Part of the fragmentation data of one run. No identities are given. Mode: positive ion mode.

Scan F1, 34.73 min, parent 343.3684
117.058(335) 168.931(286) 169.857(230) 169.869(274) 174.800(282) 189.847(356) 224.003(268) 229.115(363) 240.233(1000) 259.205(527) 268.302(306)

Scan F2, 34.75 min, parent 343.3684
157.198(90) 159.109(100) 181.067(98) 194.101(93) 197.148(105) 199.158(113) 229.913(83) 240.259(746) 241.189(191) 243.128(159) 253.185(57) 258.242(88) 259.242(157) 283.082(192) 297.325(89) 298.374(97) 299.300(179) 300.262(114) 302.213(118) 311.322(62) 325.293(1000) 326.347(96)

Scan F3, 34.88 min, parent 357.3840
95.132(67) 114.948(78) 128.954(78) 184.977(73) 189.159(75) 195.053(66) 197.154(229) 203.195(278) 226.256(114) 235.276(180) 239.152(125) 241.218(81) 271.110(89) 271.781(202) 283.248(457) 287.068(72) 297.267(186) 319.129(175) 323.389(91) 325.372(151) 339.405(1000) 348.823(133)

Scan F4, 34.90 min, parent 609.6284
312.371(1000) 355.101(255) 553.395(102) 554.487(37) 591.607(58) 592.595(89)

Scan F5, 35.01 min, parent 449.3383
109.060(473) 119.036(355) 123.138(341) 165.191(587) 193.043(340) 237.118(456) 265.274(579) 279.294(335) 281.311(351) 293.260(389) 342.270(392) 353.294(417) 363.722(505) 365.376(589) 375.387(642) 376.286(634) 389.465(914) 391.460(610) 413.448(1000) 421.392(489) 432.485(980) 433.211(487)

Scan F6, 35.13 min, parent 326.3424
95.059(67) 111.018(167) 122.993(94) 132.120(97) 158.119(101) 174.972(210) 205.081(75) 240.234(395) 251.089(1000) 254.252(90) 256.262(74) 266.077(125) 267.077(361) 268.152(70) 280.839(98) 281.952(91) 285.310(172) 291.337(137) 292.296(85) 294.291(85) 308.348(915) 309.230(454)

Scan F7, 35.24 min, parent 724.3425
184.207(153) 312.192(197) 354.266(265) 364.350(157) 539.547(155) 583.587(183) 599.632(839) 600.642(453) 608.099(186) 625.703(279) 627.465(157) 635.118(150) 637.441(202) 639.358(560) 640.134(280) 652.726(176) 664.391(193) 666.640(311) 688.603(311) 691.768(249) 706.531(1000) 707.573(589)

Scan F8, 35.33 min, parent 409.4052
109.123(63) 111.127(40) 123.146(61) 125.095(59) 137.010(44) 139.143(41) 151.177(93) 165.215(52) 191.176(65) 221.197(34) 225.226(33) 233.248(43) 251.255(32) 277.199(45) 349.309(133) 373.442(139) 391.420(1000) 392.399(193)

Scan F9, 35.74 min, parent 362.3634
108.998(71) 110.094(138) 132.057(92) 133.122(113) 148.996(98) 171.046(152) 177.132(83) 185.938(92) 223.027(88) 246.926(118) 250.149(62) 270.323(78) 293.016(63) 303.172(110) 304.124(284) 305.311(110) 306.355(97) 307.184(292) 318.290(143) 344.327(329) 345.261(1000) 353.274(77)

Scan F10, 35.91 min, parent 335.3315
95.085(77) 97.065(65) 97.101(91) 107.086(72) 109.101(217) 111.117(90) 121.102(107) 123.117(214) 125.096(103) 128.954(63) 135.117(64) 137.133(99) 139.112(51) 149.133(150) 151.149(62) 163.148(67) 165.164(54) 167.143(157) 177.165(52) 191.180(119) 317.321(102) 335.334(1000)

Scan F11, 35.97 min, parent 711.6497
367.152(201) 368.083(353) 438.373(221) 464.399(196) 540.329(298) 579.724(298) 587.575(547) 596.439(245) 607.488(199) 613.704(260) 626.566(530) 627.187(270) 639.450(235) 648.376(233) 651.706(375) 652.506(762) 653.580(291) 655.396(335) 669.447(341) 673.478(225) 693.496(1000) 694.477(631)

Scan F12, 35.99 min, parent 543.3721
177.074(62) 320.830(118) 362.902(60) 390.363(61) 403.475(67) 404.355(76) 407.001(58) 423.672(192) 443.105(59) 457.821(80) 466.885(71) 483.251(153) 484.108(73) 485.486(82) 496.339(178) 498.812(183) 499.711(149) 501.734(59) 507.317(66) 508.486(450) 525.415(1000) 526.466(993)

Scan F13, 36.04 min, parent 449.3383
123.132(64) 151.151(40) 230.077(38) 263.234(59) 274.259(34) 290.048(43) 291.298(51) 305.201(42) 325.095(38) 349.265(41) 365.167(47) 376.354(80) 389.396(345) 391.033(175) 393.368(78) 403.336(58) 404.278(47) 413.415(77) 431.362(1000) 432.395(76) 433.135(122) 440.655(94)

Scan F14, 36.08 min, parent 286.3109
78.973(40) 126.874(40) 141.045(57) 181.075(38) 198.106(43) 225.077(64) 226.069(98) 227.092(48) 228.198(32) 244.133(83) 244.972(112) 268.249(1000) 269.258(855)

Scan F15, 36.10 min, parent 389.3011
108.982(250) 132.167(193) 144.091(342) 193.133(171) 245.112(282) 247.203(281) 258.223(284) 259.305(177) 263.130(243) 279.183(334) 287.318(243) 293.248(263) 304.149(249) 305.080(163) 307.220(257) 330.068(234) 331.118(263) 333.285(171) 353.378(241) 361.432(332) 371.360(998) 372.298(1000)

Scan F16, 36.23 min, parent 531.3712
311.269(77) 318.058(79) 367.416(128) 369.432(69) 405.387(70) 419.963(105) 433.252(71) 446.210(66) 447.353(99) 469.377(86) 471.296(251) 473.437(109) 475.452(132) 485.992(193) 487.589(186) 495.587(81) 496.720(131) 499.461(132) 507.187(66) 513.405(1000) 514.390(154) 521.828(67)

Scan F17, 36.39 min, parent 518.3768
361.193(642) 417.256(1000) 473.318(477)

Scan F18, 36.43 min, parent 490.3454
129.002(108) 155.148(85) 270.268(114) 327.276(118) 341.328(79) 374.427(93) 376.312(77) 378.296(100) 395.419(137) 405.145(451) 407.400(116) 410.477(94) 414.406(93) 417.444(135) 430.336(245) 431.706(120) 444.805(90) 446.474(84) 472.459(986) 473.460(1000) 474.281(79) 481.469(152)

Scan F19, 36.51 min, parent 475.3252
306.134(77) 307.136(72) 361.193(115) 362.196(668) 363.199(1000) 418.259(159) 419.262(532) 475.324(81)

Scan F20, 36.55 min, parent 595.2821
239.163(323) 321.998(257) 576.836(79) 578.179(1000)

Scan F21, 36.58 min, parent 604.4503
132.006(1000) 269.767(54) 341.172(62) 417.779(71) 473.432(194) 483.120(35) 491.519(36) 492.460(54) 519.177(61) 523.506(38) 524.681(78) 528.463(39) 544.256(91) 545.703(55) 546.815(63) 568.222(33) 585.887(72) 586.618(174) 587.563(228) 593.890(60) 595.462(48) 598.848(61)

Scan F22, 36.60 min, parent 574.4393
255.147(169) 301.152(161) 311.097(347) 355.200(135) 473.325(323) 474.447(136) 475.387(476) 489.465(287) 490.406(132) 501.580(198) 511.502(165) 514.492(272) 515.408(341) 516.422(287) 518.422(235) 529.436(113) 530.938(130) 539.478(145) 556.032(634) 556.816(1000) 557.655(744) 565.432(147)

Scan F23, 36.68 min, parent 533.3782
307.314(41) 459.406(58) 473.481(1000) 474.322(151) 475.465(72) 477.352(47) 515.509(344) 516.379(89) 524.828(101)

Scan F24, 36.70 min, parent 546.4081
155.010(38) 250.109(32) 299.309(36) 302.378(31) 338.380(77) 364.310(32) 371.705(40) 417.345(97) 457.544(44) 473.296(823) 486.391(116) 487.565(84) 489.437(33) 490.592(31) 499.372(32) 502.459(71) 509.412(40) 511.472(74) 514.339(36) 528.187(429) 529.507(1000)

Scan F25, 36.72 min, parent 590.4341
149.052(38) 269.245(46) 327.224(57) 379.183(50) 395.294(316) 396.309(113) 397.270(50) 399.178(35) 447.199(32) 474.582(39) 485.288(34) 505.360(135) 516.576(47) 530.471(43) 532.435(89) 545.459(60) 572.432(182) 573.528(1000) 574.536(50) 581.400(48)

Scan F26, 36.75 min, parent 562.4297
124.069(63) 329.133(272) 346.388(69) 407.113(101) 465.988(55) 467.170(1000) 467.940(71) 477.142(113) 478.129(58) 499.532(81) 501.318(75) 503.345(68) 506.414(87) 508.231(68) 509.496(58) 517.973(75) 526.610(68) 527.515(74) 544.469(876) 545.579(286) 552.579(73) 553.972(154)

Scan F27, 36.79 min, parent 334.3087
81.088(67) 95.045(123) 96.100(33) 100.996(166) 107.070(178) 111.011(88) 140.064(102) 165.080(260) 192.970(85) 194.179(101) 196.229(247) 201.147(98) 207.052(84) 209.107(98) 222.283(91) 234.967(54) 255.169(228) 260.316(140) 277.887(239) 289.252(181) 316.239(1000) 317.280(369)

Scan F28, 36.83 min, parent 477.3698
102.118(43) 129.017(68) 268.275(38) 307.189(89) 334.178(36) 335.337(45) 339.384(48) 359.385(49) 379.323(56) 387.390(40) 389.661(54) 413.853(36) 417.200(44) 418.802(63) 419.434(148) 420.424(109) 421.386(347) 438.313(58) 441.484(84) 459.548(1000) 460.456(405) 469.087(106)

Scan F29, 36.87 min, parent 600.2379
283.272(55) 301.373(67) 304.126(37) 311.372(67) 338.375(38) 339.388(55) 343.340(61) 435.706(66) 469.283(71) 486.298(60) 495.529(75) 515.444(90) 540.545(100) 541.455(45) 547.639(39) 555.791(65) 563.492(48) 565.344(95) 568.524(46) 582.555(287) 583.602(1000) 591.278(122)

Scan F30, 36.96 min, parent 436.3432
391.231(1000) 418.383(214) 419.325(572) 427.923(34)

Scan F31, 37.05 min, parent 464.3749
419.274(1000) 447.385(302)

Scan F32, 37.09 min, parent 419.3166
71.079(112) 85.077(274) 99.063(42) 113.055(95) 127.010(953) 141.069(107) 148.990(62) 167.109(36) 261.177(157) 275.079(1000) 279.127(144) 289.157(88) 293.146(551) 307.315(38) 401.336(65)

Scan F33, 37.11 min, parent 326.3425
141.172(101) 151.056(116) 175.148(190) 185.195(91) 186.110(104) 200.069(81) 206.115(116) 213.224(141) 239.172(91) 240.174(77) 250.989(893) 265.957(82) 267.033(171) 270.188(509) 280.223(87) 281.253(156) 283.773(100) 290.146(88) 291.113(91) 298.310(352) 308.256(1000) 309.298(205)

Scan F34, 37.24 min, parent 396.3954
85.013(76) 109.083(207) 123.101(180) 124.125(238) 129.976(104) 167.140(128) 214.174(107) 265.202(118) 269.187(151) 276.262(82) 282.345(338) 284.354(350) 311.318(205) 318.370(98) 331.283(99) 334.198(100) 341.243(73) 352.739(92) 361.382(130) 368.428(386) 379.355(1000) 385.106(147)

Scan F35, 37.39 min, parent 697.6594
184.120(188) 295.103(89) 323.335(94) 424.439(81) 486.673(87) 565.330(85) 566.486(105) 596.743(216) 599.684(1000) 600.502(115) 608.251(80) 612.510(189) 613.172(116) 637.335(82) 639.736(157) 652.657(132) 653.568(111) 654.739(91) 679.779(222) 680.414(791) 681.422(311) 689.196(283)

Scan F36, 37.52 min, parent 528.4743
183.013(198) 196.079(337) 227.269(191) 313.375(279) 315.294(196) 325.194(186) 403.261(165) 435.364(178) 441.474(336) 443.343(574) 449.487(171) 459.447(183) 460.080(154) 468.387(528) 470.466(991) 471.264(202) 473.314(324) 492.539(634) 496.443(265) 510.354(1000) 511.407(929) 516.843(192)

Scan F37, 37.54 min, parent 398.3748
100.076(458) 101.059(327) 111.044(746) 128.071(1000) 128.954(359) 151.939(283) 251.233(263) 252.053(294) 264.215(286) 310.273(346) 338.356(265) 352.359(495) 380.387(639) 391.369(282)

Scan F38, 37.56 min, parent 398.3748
100.053(50) 106.068(35) 128.071(382) 133.925(37) 146.057(43) 200.155(90) 209.097(77) 223.186(70) 225.274(96) 245.091(43) 256.257(39) 262.327(49) 292.190(42) 299.166(852) 301.244(82) 353.743(57) 354.428(42) 366.373(74) 367.391(52) 368.661(78) 380.402(1000) 381.396(722)

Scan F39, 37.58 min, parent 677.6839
298.157(31) 321.280(74) 322.325(63) 338.315(533) 339.318(1000) 340.356(557) 435.364(57) 436.315(81) 464.062(30) 548.431(71) 592.108(42) 619.411(40) 621.535(32) 659.618(63) 660.710(65) 661.490(66)

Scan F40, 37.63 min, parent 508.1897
237.063(266) 354.434(74) 459.180(1000) 490.436(253) 491.434(91)

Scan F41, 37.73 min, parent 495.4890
108.983(40) 208.116(46) 226.093(41) 265.190(52) 327.218(90) 335.418(40) 339.311(66) 347.244(59) 360.353(50) 369.419(60) 393.382(56) 421.284(53) 435.533(115) 437.323(91) 439.372(196) 449.496(79) 451.186(129) 453.328(41) 459.688(98) 460.353(113) 477.500(1000) 478.464(734)

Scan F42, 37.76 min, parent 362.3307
125.960(230) 132.979(471) 136.038(326) 149.127(389) 158.055(559) 161.174(302) 173.187(873) 175.141(829) 176.148(1000) 203.132(708) 229.169(280) 249.273(480) 250.131(773) 261.194(331) 269.195(361) 289.288(396) 299.323(369) 307.112(689) 324.373(238) 326.163(994) 327.384(359) 345.392(888)

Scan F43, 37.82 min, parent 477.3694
179.223(35) 237.232(49) 313.207(53) 335.244(36) 337.231(62) 355.157(36) 364.734(51) 375.268(42) 393.094(49) 397.404(38) 417.418(94) 418.381(46) 419.447(97) 420.326(37) 421.414(67) 433.839(60) 441.332(121) 445.401(54) 459.418(1000) 460.439(401) 461.221(51) 468.304(43)

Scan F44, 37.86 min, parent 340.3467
83.110(35) 97.082(30) 109.031(46) 124.102(41) 128.042(34) 137.175(33) 149.080(62) 150.157(36) 151.092(34) 185.174(41) 199.186(53) 209.120(37) 214.258(49) 240.256(32) 242.246(32) 255.190(30) 280.130(36) 296.280(32) 298.240(67) 304.248(331) 305.325(432) 323.349(1000)

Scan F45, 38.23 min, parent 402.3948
97.062(84) 99.018(55) 109.091(61) 111.065(69) 113.127(108) 115.002(1000) 135.080(81) 220.153(45) 275.288(41) 277.303(74) 283.306(278) 297.183(40) 329.273(95) 330.263(66) 331.196(97) 342.123(40) 357.819(48) 366.031(55) 367.271(47) 384.468(437) 385.431(383) 392.882(41)

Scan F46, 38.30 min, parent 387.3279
173.056(78) 201.082(761) 219.125(48) 295.305(33) 369.345(1000) 370.307(34)

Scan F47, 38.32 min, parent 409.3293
109.017(46) 111.082(59) 123.066(69) 139.040(65) 151.070(177) 153.074(59) 157.138(36) 193.116(36) 225.211(102) 233.058(56) 293.330(94) 307.233(65) 343.292(42) 349.275(93) 351.239(54) 353.282(75) 363.379(65) 367.334(38) 373.437(179) 381.424(36) 391.405(1000) 392.340(86)

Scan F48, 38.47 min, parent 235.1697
111.052(42) 118.055(1000) 157.096(59) 178.188(33) 179.043(101) 189.218(72) 193.213(37) 207.191(39) 217.182(433)

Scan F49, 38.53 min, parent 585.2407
211.174(363) 340.043(266) 565.969(40) 567.702(363) 568.334(1000)

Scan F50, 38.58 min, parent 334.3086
81.037(81) 97.096(184) 100.957(115) 129.147(82) 132.926(185) 166.207(130) 172.083(116) 203.185(420) 208.076(182) 224.109(111) 247.189(135) 260.198(139) 267.991(113) 274.166(896) 290.342(234) 293.091(131) 293.991(103) 299.106(92) 304.124(497) 305.321(161) 316.333(1000) 317.130(445)

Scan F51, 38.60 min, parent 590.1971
247.255(44) 285.251(44) 366.087(50) 423.090(47) 448.016(59) 449.459(104) 459.776(47) 502.461(53) 505.319(87) 529.536(70) 530.482(117) 532.746(98) 534.464(92) 544.168(106) 545.631(78) 546.860(51) 554.619(111) 560.244(73) 571.662(316) 572.572(339) 573.518(1000) 581.823(107)

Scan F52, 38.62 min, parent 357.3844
128.954(745) 278.189(575) 312.326(1000) 339.351(789)

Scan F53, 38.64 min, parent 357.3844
169.195(41) 177.134(36) 231.231(46) 245.132(48) 257.068(31) 267.059(69) 268.958(61) 271.009(30) 296.364(49) 297.199(47) 298.063(46) 299.123(37) 301.311(58) 303.275(30) 312.370(1000) 326.794(47) 339.422(150) 340.319(132) 341.186(35) 348.797(38)

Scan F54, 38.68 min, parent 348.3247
84.016(193) 89.964(141) 135.103(150) 156.024(158) 164.914(248) 179.225(181) 204.183(297) 221.266(208) 236.173(367) 252.197(381) 264.324(508) 267.256(147) 270.269(227) 275.314(272) 276.107(150) 289.213(187) 292.181(203) 306.326(527) 317.227(246) 330.341(805) 331.260(779) 340.259(1000)

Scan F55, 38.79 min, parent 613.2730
181.112(196) 283.968(235) 309.222(329) 333.318(211) 356.181(471) 357.180(711) 358.199(419) 383.448(241) 419.305(187) 431.391(301) 441.260(214) 455.309(218) 497.141(187) 552.451(213) 553.484(270) 556.517(374) 557.331(193) 571.942(197) 582.883(312) 595.083(671) 595.734(1000) 596.651(902)

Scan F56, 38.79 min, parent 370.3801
101.059(61) 101.914(51) 111.044(141) 129.054(176) 133.962(47) 195.036(135) 196.771(54) 268.263(182) 269.717(55) 277.024(66) 301.059(79) 316.333(48) 353.361(1000)

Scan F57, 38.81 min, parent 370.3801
110.983(49) 129.040(117) 147.030(100) 195.156(35) 241.184(174) 259.212(375) 283.222(87) 287.128(66) 315.193(38) 326.407(302) 353.411(1000) 354.993(238)

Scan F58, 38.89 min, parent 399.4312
110.968(62) 128.962(115) 191.203(34) 199.060(171) 231.129(36) 255.195(675) 273.176(182) 296.357(86) 299.152(1000) 311.304(48) 325.198(38) 339.155(65) 354.353(44) 381.312(330) 382.279(77)

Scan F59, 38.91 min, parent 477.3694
123.086(99) 187.054(47) 191.146(52) 193.171(100) 209.065(46) 231.199(49) 265.271(65) 288.184(46) 305.725(45) 337.377(69) 417.385(161) 418.495(73) 419.497(113) 421.405(107) 432.402(152) 433.322(68) 435.409(84) 447.403(73) 459.485(1000) 460.302(377) 461.479(53) 469.121(189)

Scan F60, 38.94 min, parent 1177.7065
884.768(174) 885.767(454) 886.732(1000) 1159.808(59)

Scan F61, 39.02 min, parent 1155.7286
838.923(60) 866.568(106) 1010.911(71) 1070.322(95) 1093.181(49) 1100.396(202) 1119.574(118) 1137.699(168) 1139.967(91) 1155.734(1000)

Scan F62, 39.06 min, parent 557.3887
270.308(131) 357.257(87) 372.426(87) 426.458(103) 427.303(188) 428.293(171) 445.313(111) 458.352(78) 462.187(93) 469.248(153) 497.364(194) 511.518(109) 512.741(166) 515.325(82) 516.378(86) 522.382(142) 538.882(175) 539.631(900) 540.516(1000) 545.566(112) 549.064(507) 549.791(132)

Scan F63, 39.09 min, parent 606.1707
184.079(138) 267.191(46) 545.297(47) 546.230(56) 561.633(71) 571.616(35) 587.601(132) 588.500(1000) 589.551(114) 597.432(35)

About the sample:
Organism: Homo sapiens
Acquired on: LTQ Orbitrap Velos
Study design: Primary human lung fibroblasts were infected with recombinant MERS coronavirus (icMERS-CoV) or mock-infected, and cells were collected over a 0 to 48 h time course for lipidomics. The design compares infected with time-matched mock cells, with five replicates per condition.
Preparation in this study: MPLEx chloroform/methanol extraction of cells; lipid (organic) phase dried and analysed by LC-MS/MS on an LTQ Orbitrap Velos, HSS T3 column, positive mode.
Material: primary lung fibroblasts
Method: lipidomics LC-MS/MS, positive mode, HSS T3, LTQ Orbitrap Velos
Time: 24 h
Treatment: icMERS-CoV infection
Dataset: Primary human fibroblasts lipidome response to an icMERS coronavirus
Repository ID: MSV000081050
